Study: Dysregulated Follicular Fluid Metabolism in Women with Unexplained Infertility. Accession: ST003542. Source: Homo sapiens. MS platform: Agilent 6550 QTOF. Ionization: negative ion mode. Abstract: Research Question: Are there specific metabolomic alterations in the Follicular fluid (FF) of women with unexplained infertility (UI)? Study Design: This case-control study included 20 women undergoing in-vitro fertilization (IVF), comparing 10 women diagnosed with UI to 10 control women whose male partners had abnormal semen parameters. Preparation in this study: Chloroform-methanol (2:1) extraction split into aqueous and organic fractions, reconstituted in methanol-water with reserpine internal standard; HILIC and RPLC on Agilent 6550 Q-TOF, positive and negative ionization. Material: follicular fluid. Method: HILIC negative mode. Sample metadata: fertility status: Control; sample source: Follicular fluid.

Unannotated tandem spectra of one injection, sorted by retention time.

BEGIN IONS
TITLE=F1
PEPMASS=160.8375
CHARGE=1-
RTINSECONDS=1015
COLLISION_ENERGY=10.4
160.8374 100
119.0100 11
143.8586 8
END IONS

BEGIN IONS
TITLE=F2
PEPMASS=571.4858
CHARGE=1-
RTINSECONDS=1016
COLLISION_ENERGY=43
187.0923 100
124.9899 57
269.9883 57
101.0095 56
333.1398 56
272.9940 55
225.9942 53
281.9884 52
340.9794 52
412.9546 47
454.9657 44
213.9711 44
339.0188 42
368.9711 41
137.0664 40
276.9805 39
265.1385 38
108.9713 36
255.2314 36
356.1558 34
475.9645 33
414.9878 33
244.1732 33
379.9742 32
315.0018 31
322.9866 30
245.0930 29
390.9348 28
143.9767 28
163.0179 27
320.9875 27
371.0042 27
137.9590 25
405.9803 25
342.9734 24
228.9754 24
END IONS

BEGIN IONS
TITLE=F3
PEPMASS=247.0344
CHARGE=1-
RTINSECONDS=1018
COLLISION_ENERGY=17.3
115.0702 100
157.0496 92
164.0287 91
227.9859 74
228.0491 65
201.8225 59
162.0990 57
108.9895 57
226.9870 56
157.0104 48
202.9821 47
182.9963 45
209.9963 45
229.0070 29
196.0410 17
END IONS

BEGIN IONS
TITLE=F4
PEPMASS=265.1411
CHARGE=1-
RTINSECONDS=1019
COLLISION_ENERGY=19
265.1414 100
121.0250 8
195.9789 4
190.9481 4
188.8406 3
198.9931 3
156.9842 3
134.9964 3
125.0173 3
248.9732 3
232.0617 3
220.9798 3
162.9781 3
178.9819 2
189.0764 2
201.8159 2
158.0288 2
110.0268 2
150.8546 1
109.0622 1
134.0152 1
147.0088 1
206.9801 1
END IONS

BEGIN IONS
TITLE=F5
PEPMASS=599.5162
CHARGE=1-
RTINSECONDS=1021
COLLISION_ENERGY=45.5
532.9872 100
366.9474 99
108.9851 92
261.1191 77
187.0755 68
508.0511 67
300.0272 67
238.0470 65
265.1331 62
298.9284 61
123.9687 59
281.2399 57
297.0048 57
368.9846 57
325.3122 56
193.1524 55
378.9799 55
272.9859 51
225.0208 48
247.0164 48
312.0030 45
416.9479 45
351.0682 45
489.9852 44
354.9895 43
207.0259 40
476.9683 40
330.1218 39
265.0486 39
416.0517 39
230.9706 39
565.4515 37
446.2476 37
303.9966 36
399.0564 35
511.1717 35
END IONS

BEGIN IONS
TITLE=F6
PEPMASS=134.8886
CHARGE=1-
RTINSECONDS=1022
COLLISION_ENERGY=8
134.8900 100
100.9228 16
119.0139 13
110.0227 11
119.8929 4
105.9614 1
END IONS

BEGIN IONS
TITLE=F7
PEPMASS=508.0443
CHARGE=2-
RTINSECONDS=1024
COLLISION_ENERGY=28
840.1333 100
841.1324 50
420.0690 26
842.1379 11
812.1371 8
420.5638 8
420.0196 8
420.5187 7
783.1276 6
839.1180 6
813.1323 6
134.0185 5
839.9820 5
811.1373 5
347.6258 5
168.0213 5
517.0220 5
406.0634 5
309.5271 5
405.5336 5
195.7503 5
421.0678 4
811.0502 4
366.5425 4
199.0750 4
209.0436 4
208.0185 4
839.0703 4
341.9962 4
367.5282 4
797.0961 4
394.0778 4
220.0943 4
106.9925 4
421.0172 4
325.0455 3
END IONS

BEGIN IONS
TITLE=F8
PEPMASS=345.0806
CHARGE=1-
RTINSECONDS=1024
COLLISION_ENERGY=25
119.0114 100
345.0795 65
245.0912 38
254.0418 21
159.0201 21
253.0297 19
309.0113 17
121.0243 15
174.0326 15
136.8990 15
211.9933 15
214.9908 14
291.0937 14
264.9910 14
107.0354 14
252.9945 14
313.9828 14
161.0068 13
263.1013 12
115.0291 12
229.0333 11
118.0245 11
233.0026 11
319.0438 10
207.1351 10
197.9826 9
146.0144 9
264.9684 8
306.9702 8
279.0020 8
284.0261 8
244.9752 8
233.1833 8
266.9791 7
276.9641 7
230.9627 7
END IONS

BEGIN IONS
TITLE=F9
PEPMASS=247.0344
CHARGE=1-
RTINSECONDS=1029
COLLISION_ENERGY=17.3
116.9903 100
174.0553 92
220.0129 77
176.0270 63
136.9574 54
210.9913 44
232.0574 40
107.8764 39
228.9701 31
110.0207 29
162.0148 28
181.0156 19
205.1553 19
149.0432 8
END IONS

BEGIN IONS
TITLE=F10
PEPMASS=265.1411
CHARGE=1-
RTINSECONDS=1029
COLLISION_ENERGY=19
265.1405 100
182.9715 7
180.9772 7
150.0377 6
119.0173 6
120.0385 5
220.9344 5
156.0784 4
232.0458 4
110.9833 4
244.9677 4
135.9570 3
248.9678 3
178.0333 3
246.9937 2
157.0258 2
225.9820 2
191.8384 1
206.9760 1
104.0354 1
END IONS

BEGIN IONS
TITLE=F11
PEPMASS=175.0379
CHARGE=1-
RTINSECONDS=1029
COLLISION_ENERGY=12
175.0379 100
101.0010 19
119.0116 18
134.9622 15
138.9288 11
113.0034 11
102.9790 9
133.0118 7
132.9893 6
143.0049 6
102.0113 6
119.9996 4
132.9732 4
159.8813 4
160.8601 4
155.9432 3
134.9967 3
160.0391 2
116.9938 2
156.9444 1
140.9925 1
121.0117 1
END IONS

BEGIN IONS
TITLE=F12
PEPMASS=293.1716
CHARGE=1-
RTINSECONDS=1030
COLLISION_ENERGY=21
293.1716 100
221.1456 46
119.0109 30
236.1001 23
220.1380 17
222.1518 17
183.0017 11
237.1082 11
221.1208 8
276.9654 7
184.0152 6
121.0093 6
193.1087 6
266.9734 6
169.0070 5
213.1110 5
253.0440 5
212.0550 5
102.8834 4
233.1882 4
205.1055 4
228.9752 4
236.9046 4
151.0172 4
113.0009 4
245.9824 4
170.0039 4
247.0594 4
220.1214 3
248.9896 3
183.1377 3
222.1199 3
180.9986 3
272.9285 3
232.0549 3
192.0507 3
END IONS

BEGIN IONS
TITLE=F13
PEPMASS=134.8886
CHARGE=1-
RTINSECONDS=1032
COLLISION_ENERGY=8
134.8882 100
100.9189 30
117.8619 13
100.9050 10
END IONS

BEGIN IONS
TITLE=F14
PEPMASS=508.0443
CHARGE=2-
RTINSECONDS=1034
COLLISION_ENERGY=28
840.1263 100
841.1373 79
420.0674 51
842.1395 28
420.5716 24
406.0643 13
420.5331 12
421.0652 10
811.1363 10
420.0103 10
841.0386 9
839.9816 9
314.5384 9
350.8016 9
355.0659 8
839.1199 8
366.1104 8
796.1393 8
812.1205 7
840.9940 7
320.1020 7
248.0302 6
180.3567 6
114.0079 6
297.1414 6
347.4318 6
273.0203 6
308.9685 5
620.0653 5
118.0172 5
468.9778 5
377.5429 5
419.5613 5
472.2195 5
843.1352 5
406.5610 5
END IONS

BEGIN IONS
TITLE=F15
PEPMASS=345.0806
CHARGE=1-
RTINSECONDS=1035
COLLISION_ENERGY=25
119.0106 100
345.0798 90
253.0209 57
101.0576 31
120.0150 31
291.0994 27
240.9867 25
327.9671 25
245.0910 25
246.0939 22
303.1086 22
216.9816 22
248.9673 21
134.0178 21
181.0160 20
239.9580 19
207.0254 18
112.0201 18
229.0120 16
111.0273 16
201.0946 15
264.9854 15
140.8685 15
199.0275 15
237.0244 14
204.9067 14
143.0817 14
195.9692 14
127.0304 13
225.0409 13
308.9867 12
284.9598 12
256.9986 12
281.9875 11
136.0301 11
317.9625 10
END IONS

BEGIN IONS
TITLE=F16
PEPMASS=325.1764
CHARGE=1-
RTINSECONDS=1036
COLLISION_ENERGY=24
325.1758 100
183.0058 53
238.0464 35
253.0170 10
239.0460 8
184.0109 7
225.0404 5
265.1395 5
255.0865 4
197.0207 4
258.0035 4
252.9968 3
199.0326 3
176.0179 3
256.0888 3
208.9783 3
208.8978 3
266.1933 3
241.0629 3
247.1798 3
118.0284 2
211.1241 2
281.2876 2
239.2038 2
245.0876 2
126.9017 2
240.0874 2
249.0391 2
263.0730 2
288.9589 2
163.1069 2
112.0162 2
209.0311 2
196.9941 2
183.9819 2
295.9870 2
END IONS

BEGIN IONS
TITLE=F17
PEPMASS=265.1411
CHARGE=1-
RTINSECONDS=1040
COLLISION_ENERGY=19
265.1409 100
198.9931 5
245.9824 5
216.8655 4
156.9648 4
247.9907 4
120.0180 4
219.0466 4
188.9938 2
246.9937 2
144.0068 2
113.0137 2
148.9998 2
184.9847 2
119.0150 2
161.0279 1
192.9876 1
END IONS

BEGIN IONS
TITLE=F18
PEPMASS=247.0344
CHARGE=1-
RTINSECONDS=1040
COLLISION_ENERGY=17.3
138.0524 100
119.8859 98
175.0388 90
190.0053 51
132.9843 47
157.0103 44
180.0129 31
198.9934 26
177.0539 23
END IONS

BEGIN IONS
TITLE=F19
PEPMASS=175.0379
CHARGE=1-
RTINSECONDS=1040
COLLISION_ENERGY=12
175.0367 100
119.0141 22
101.0020 15
134.9682 11
118.9930 9
159.8898 8
159.8635 8
145.0262 8
108.0167 6
143.9980 6
102.0126 6
133.9897 5
161.8774 5
132.9933 4
144.0117 4
116.9940 4
102.9856 3
146.0252 3
121.0165 3
143.0132 3
149.9962 3
109.0082 3
104.0166 2
116.0169 2
142.9882 2
138.8559 2
END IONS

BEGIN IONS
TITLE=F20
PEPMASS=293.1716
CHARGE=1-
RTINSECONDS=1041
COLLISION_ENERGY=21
293.1723 100
236.1016 9
222.1455 8
121.0131 7
264.9811 7
127.0500 6
119.0137 6
205.9896 6
204.0248 5
184.0017 5
204.9808 5
209.0035 5
240.0723 5
221.1498 4
132.9852 4
108.9820 4
221.1351 4
176.1100 3
134.0153 3
163.0379 3
267.0243 3
242.9771 3
212.0448 3
193.1087 3
120.0188 3
183.0033 2
162.0059 2
277.0110 2
222.8151 2
275.0031 2
156.9935 2
227.9491 2
222.0317 2
251.0432 2
265.0272 2
256.9811 1
END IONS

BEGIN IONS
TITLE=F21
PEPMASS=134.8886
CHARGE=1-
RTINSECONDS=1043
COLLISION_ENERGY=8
134.8894 100
100.9220 25
101.9214 9
END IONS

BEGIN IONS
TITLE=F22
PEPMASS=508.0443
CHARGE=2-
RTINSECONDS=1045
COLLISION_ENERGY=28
840.1335 100
841.1346 50
420.0664 26
842.1411 18
840.0671 17
840.0200 15
420.5591 13
840.9904 9
329.6985 9
796.1300 8
398.0653 8
811.1291 8
296.0460 7
839.1279 7
280.0463 7
192.9782 6
170.9824 6
408.0509 6
767.1352 6
322.7737 6
109.4816 5
281.0479 5
839.9638 5
382.0471 5
823.1358 5
419.5628 5
795.1451 5
348.0834 5
842.0633 5
918.5887 4
345.0207 4
430.9647 4
421.0065 4
427.0691 4
630.0422 4
239.0472 4
END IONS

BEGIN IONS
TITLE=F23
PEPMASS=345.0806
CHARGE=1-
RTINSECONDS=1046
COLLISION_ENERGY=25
119.0139 100
345.0823 92
118.9986 32
245.0926 30
276.0454 28
101.0690 28
225.0303 27
264.0012 26
182.0556 24
200.9975 21
122.0186 20
130.9693 19
177.0307 17
246.0916 17
312.1748 16
130.9892 16
211.9636 16
169.0479 15
267.9809 14
225.0499 13
118.0245 13
248.9622 12
307.9713 12
309.0234 12
225.0071 12
239.9633 11
212.0651 11
226.0085 11
276.0042 11
327.9806 11
257.0548 10
222.0110 9
224.0337 9
253.0331 9
209.0037 9
332.0415 8
END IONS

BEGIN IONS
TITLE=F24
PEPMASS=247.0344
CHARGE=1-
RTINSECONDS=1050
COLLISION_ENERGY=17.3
201.8171 100
178.0003 66
166.0420 56
116.0506 54
163.0313 52
209.9661 44
230.9819 41
113.8629 13
END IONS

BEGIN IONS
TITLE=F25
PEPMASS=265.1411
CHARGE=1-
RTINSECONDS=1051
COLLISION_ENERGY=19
265.1425 100
198.9839 8
239.9708 7
154.0849 6
199.0146 6
111.0292 6
112.9804 5
238.0255 4
120.9858 4
100.1315 4
112.9915 3
137.0312 3
150.9925 3
109.9659 2
133.1017 2
204.9812 2
217.9724 2
199.0324 1
202.9941 1
261.0550 1
END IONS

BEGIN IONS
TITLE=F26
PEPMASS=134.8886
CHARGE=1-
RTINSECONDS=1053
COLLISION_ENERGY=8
134.8898 100
100.9217 20
116.9862 13
101.9032 9
109.0258 5
END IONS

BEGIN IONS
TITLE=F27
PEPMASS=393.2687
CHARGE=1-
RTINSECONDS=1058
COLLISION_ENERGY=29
354.9743 100
300.7991 80
120.9869 75
221.9900 66
296.9734 63
316.9854 58
207.1301 57
126.0160 52
296.0411 51
327.9806 50
326.9724 47
138.9739 46
293.0216 37
329.9384 36
268.9802 36
328.9777 36
259.9872 34
330.9448 32
311.1483 31
375.1501 31
303.9833 30
274.0111 28
219.0481 26
304.9846 26
267.9671 24
218.8008 24
288.9796 23
307.9990 21
254.9676 19
329.0724 18
265.0314 16
112.0683 8
336.9706 7
288.1190 7
350.2662 7
END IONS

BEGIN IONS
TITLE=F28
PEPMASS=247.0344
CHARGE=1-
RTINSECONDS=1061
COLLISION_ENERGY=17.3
205.1456 100
228.9020 94
134.9835 85
175.0413 73
138.0168 70
179.0429 62
231.0508 58
230.9237 56
203.9897 54
210.9005 46
220.1627 38
219.0224 28
199.9818 28
218.9827 27
216.2075 15
162.9202 13
END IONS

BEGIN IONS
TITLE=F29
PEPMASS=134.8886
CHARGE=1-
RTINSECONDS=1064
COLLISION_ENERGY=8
134.8898 100
100.9206 21
101.9217 7
END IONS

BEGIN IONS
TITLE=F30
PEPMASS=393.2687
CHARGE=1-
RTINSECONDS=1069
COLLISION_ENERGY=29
316.9761 100
236.0530 78
182.9821 69
242.2334 61
297.0287 59
240.9468 43
180.9877 39
376.9999 39
334.0177 39
315.1747 37
184.0388 37
185.9948 35
240.9683 29
268.9907 27
284.9681 26
354.3838 25
230.9903 23
247.0156 23
317.0522 22
176.9613 22
288.9411 20
170.0543 20
281.0100 13
245.2307 9
257.9824 8
283.2226 7
END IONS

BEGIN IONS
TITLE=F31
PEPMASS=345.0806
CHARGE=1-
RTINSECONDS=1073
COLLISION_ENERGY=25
119.0128 100
345.0812 78
253.0310 34
118.0245 20
291.0941 19
245.0779 18
245.0563 15
258.9559 14
130.9817 14
225.0303 12
237.0415 12
145.0482 11
205.0456 11
143.0707 11
321.0100 11
112.9770 10
299.0000 10
301.0451 10
213.0398 10
135.0127 9
327.9806 8
120.0112 8
101.0495 8
274.8702 8
172.1403 8
324.9889 7
211.0589 7
225.0610 7
276.0377 7
248.0510 6
253.0019 6
284.9901 6
224.9572 6
276.0957 6
338.3334 5
290.9996 5
END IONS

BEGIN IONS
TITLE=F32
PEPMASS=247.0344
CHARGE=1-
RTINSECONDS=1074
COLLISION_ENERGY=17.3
119.0024 100
145.8924 67
219.0380 10
END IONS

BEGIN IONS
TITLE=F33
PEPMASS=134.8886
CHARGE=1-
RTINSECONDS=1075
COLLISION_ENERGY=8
134.8887 100
100.9213 12
101.9184 10
119.8929 5
109.0368 4
END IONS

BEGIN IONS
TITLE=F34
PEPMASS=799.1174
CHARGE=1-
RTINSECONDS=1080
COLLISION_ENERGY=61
604.1050 100
528.0741 71
605.1045 40
529.0787 36
424.0497 19
711.1390 19
604.0161 15
710.1271 13
118.0246 13
528.0197 12
605.0146 12
107.0325 11
398.0732 10
433.0746 10
108.0357 10
484.0818 10
134.0205 9
682.1389 9
606.1012 9
209.0424 9
576.1028 9
524.9678 8
353.0541 8
201.1012 8
352.0413 8
290.0294 7
461.0824 7
575.1046 7
710.0765 7
186.1498 7
234.0116 7
338.0557 7
576.0263 7
665.9935 7
106.0223 6
711.0865 6
END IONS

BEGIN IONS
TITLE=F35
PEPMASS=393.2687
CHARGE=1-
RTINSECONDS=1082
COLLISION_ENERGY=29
249.9913 100
165.0345 85
145.0579 77
142.9924 59
314.9831 54
324.9922 47
122.0332 46
210.0440 45
152.0845 44
165.0828 42
159.0903 42
326.9724 38
376.3313 38
110.9974 37
183.0058 33
339.1986 31
264.9684 30
278.1068 28
354.9950 27
315.1314 25
313.9766 24
281.9992 24
261.9820 22
375.9936 21
258.0707 20
326.9913 19
299.1819 15
175.0296 14
217.7720 14
145.0818 14
169.1111 11
364.1198 10
END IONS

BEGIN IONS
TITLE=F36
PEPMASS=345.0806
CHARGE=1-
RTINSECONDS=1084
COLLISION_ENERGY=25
345.0804 100
119.0104 91
245.0884 36
253.0283 22
291.0981 19
118.0207 14
220.0527 14
172.0317 13
134.0192 13
264.0778 13
120.9896 12
121.0050 12
264.9912 12
246.0905 12
165.0470 12
208.0883 10
237.0381 10
266.0407 10
238.0417 10
172.1037 10
263.1013 10
127.0343 10
304.9441 9
309.0050 9
310.0464 9
159.9652 9
290.0544 9
228.0224 9
120.0146 8
281.0469 8
151.0177 8
117.0173 7
107.0318 7
258.9944 7
306.9867 7
263.0392 7
END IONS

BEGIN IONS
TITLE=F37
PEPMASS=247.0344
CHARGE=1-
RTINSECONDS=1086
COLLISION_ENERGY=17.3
137.0677 100
209.9913 51
105.9861 48
175.0120 43
228.9807 26
205.9744 22
END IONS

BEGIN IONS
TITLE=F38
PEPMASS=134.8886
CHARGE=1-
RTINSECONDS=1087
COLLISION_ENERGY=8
134.8898 100
101.9182 19
100.9126 17
100.9219 14
END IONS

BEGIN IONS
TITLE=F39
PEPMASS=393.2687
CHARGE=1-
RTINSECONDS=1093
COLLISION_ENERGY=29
123.9957 100
366.9807 51
119.0106 43
113.0322 42
310.9545 38
246.9920 32
297.9862 25
345.0012 25
353.9251 22
176.0315 21
334.9729 21
302.9933 19
254.9774 19
239.0365 16
118.9871 16
200.9874 16
237.0831 16
238.9880 15
273.9734 14
328.9738 14
251.0046 13
337.1625 12
172.0992 11
156.9885 11
247.0101 10
339.1870 10
119.0328 4
END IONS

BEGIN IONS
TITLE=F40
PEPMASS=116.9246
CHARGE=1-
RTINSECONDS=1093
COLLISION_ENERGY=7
116.9247 100
100.9225 84
100.0253 3
END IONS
